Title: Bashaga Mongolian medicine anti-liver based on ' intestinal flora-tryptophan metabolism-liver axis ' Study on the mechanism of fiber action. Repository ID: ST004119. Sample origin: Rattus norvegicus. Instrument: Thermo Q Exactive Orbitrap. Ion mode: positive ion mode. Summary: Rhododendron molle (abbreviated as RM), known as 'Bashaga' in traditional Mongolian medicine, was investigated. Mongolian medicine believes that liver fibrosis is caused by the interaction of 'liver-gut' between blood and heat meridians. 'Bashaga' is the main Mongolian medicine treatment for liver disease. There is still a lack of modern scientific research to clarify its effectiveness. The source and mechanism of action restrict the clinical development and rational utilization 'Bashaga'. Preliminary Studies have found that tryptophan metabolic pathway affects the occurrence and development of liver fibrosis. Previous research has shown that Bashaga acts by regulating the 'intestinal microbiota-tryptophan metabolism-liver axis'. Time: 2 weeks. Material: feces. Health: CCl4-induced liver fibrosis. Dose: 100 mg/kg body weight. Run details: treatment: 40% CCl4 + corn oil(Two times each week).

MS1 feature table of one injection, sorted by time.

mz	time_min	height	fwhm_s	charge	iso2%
437.3017	4.62	2.2e6	11	1	-
331.2265	4.62	2.2e6	11	1	-
293.6503	4.62	1.9e6	9	2	-
313.2159	4.62	1.3e6	13	1	-
501.3200	4.62	1.2e6	13	1	-
353.2307	4.62	1.1e6	17	-	-
453.3359	4.62	1.1e6	11	1	-
389.1952	4.62	1.0e6	11	-	-
267.1953	4.62	9.0e5	11	-	-
147.0441	4.62	8.6e5	9	-	-
273.1370	4.62	8.4e5	9	-	-
483.3102	4.62	8.2e5	13	1	-
123.0442	4.62	7.7e5	15	-	-
447.2721	4.62	7.6e5	11	-	-
407.2060	4.62	7.3e5	11	-	-
547.3601	4.62	7.2e5	48	-	-
445.2564	4.62	6.0e5	17	-	-
303.2316	4.62	6.0e5	62	-	-
179.0703	4.62	5.9e5	11	-	-
393.2253	4.62	5.2e5	32	-	-
416.2461	4.62	5.2e5	30	-	-
133.0649	4.62	5.1e5	13	-	-
165.1275	4.62	4.3e5	17	-	-
157.1013	4.62	3.6e5	67	-	-
144.0808	4.62	3.3e5	13	-	-
231.1744	4.62	3.2e5	32	-	-
323.2216	4.62	3.1e5	41	-	-
462.3300	4.62	3.0e5	30	-	-
153.9934	4.62	3.0e5	89	-	-
259.1691	4.62	2.9e5	24	-	-
285.2211	4.62	2.8e5	26	-	-
471.2741	4.62	2.6e5	24	-	-
125.0963	4.62	2.6e5	48	-	-
105.0703	4.62	2.5e5	9	-	-
143.0856	4.62	2.1e5	22	-	-
471.3103	4.65	2.4e6	13	1	-
651.2402	4.65	2.3e6	6	1	-
431.3154	4.65	2.3e6	35	-	-
351.2528	4.65	2.0e6	11	-	-
359.1489	4.65	2.0e6	9	-	-
429.1179	4.65	1.9e6	9	-	-
413.3040	4.65	1.7e6	65	-	-
315.2317	4.65	1.6e6	11	-	-
343.2630	4.65	1.6e6	9	-	-
489.3202	4.65	1.5e6	24	1	-
299.1275	4.65	1.4e6	11	-	-
159.1169	4.65	1.4e6	13	-	-
425.3047	4.65	1.3e6	15	1	-
473.3626	4.65	1.2e6	11	-	-
635.2091	4.65	1.2e6	15	-	-
294.6507	4.65	1.1e6	9	2	-
453.2996	4.65	1.1e6	13	-	-
550.2454	4.65	1.1e6	9	-	-
337.2372	4.65	1.0e6	26	1	-
519.3314	4.65	9.0e5	11	-	-
221.1172	4.65	8.8e5	15	-	-
464.2183	4.65	8.7e5	15	-	-
311.2366	4.65	8.6e5	6	-	-
161.1325	4.65	8.5e5	13	-	-
147.1168	4.65	8.3e5	13	-	-
289.2160	4.65	7.8e5	11	-	-
173.1326	4.65	7.6e5	13	-	-
469.2955	4.65	7.5e5	13	-	-
467.3153	4.65	7.0e5	17	-	-
246.1213	4.65	7.0e5	11	-	-
242.2476	4.65	6.7e5	9	-	-
267.1590	4.65	6.6e5	11	-	-
301.2161	4.65	6.5e5	35	-	-
646.2850	4.65	6.2e5	13	-	-
395.2408	4.65	6.1e5	26	-	-
319.2416	4.65	6.0e5	9	-	-
419.2414	4.65	5.3e5	24	-	-
207.1015	4.65	5.2e5	9	-	-
433.3314	4.65	4.7e5	65	-	-
491.3357	4.65	4.6e5	13	-	-
407.2942	4.65	4.3e5	15	-	-
491.2824	4.65	4.3e5	13	-	-
307.1905	4.65	4.1e5	37	-	-
412.2353	4.65	4.0e5	11	-	-
199.1481	4.65	4.0e5	28	-	-
419.2784	4.65	3.8e5	45	-	-
213.1637	4.65	3.6e5	17	-	-
416.3237	4.65	3.6e5	37	-	-
446.2581	4.65	3.5e5	13	-	-
305.2107	4.65	3.5e5	56	-	-
269.1899	4.65	3.5e5	22	-	-
515.2986	4.65	3.3e5	48	-	-
241.1951	4.65	3.2e5	15	-	-
549.3408	4.65	2.9e5	13	-	-
343.2267	4.65	2.6e5	67	-	-
283.2054	4.65	2.4e5	13	-	-
488.3075	4.65	2.4e5	11	-	-
195.9937	4.65	2.3e5	61	-	-
185.1325	4.65	2.3e5	15	-	-
189.0911	4.65	2.2e5	15	-	-
441.2627	4.65	2.2e5	17	-	-
470.2753	4.65	2.2e5	26	-	-
117.0701	4.65	2.1e5	19	-	-
403.3529	4.69	1.9e6	9	-	-
277.1434	4.69	1.8e6	11	-	-
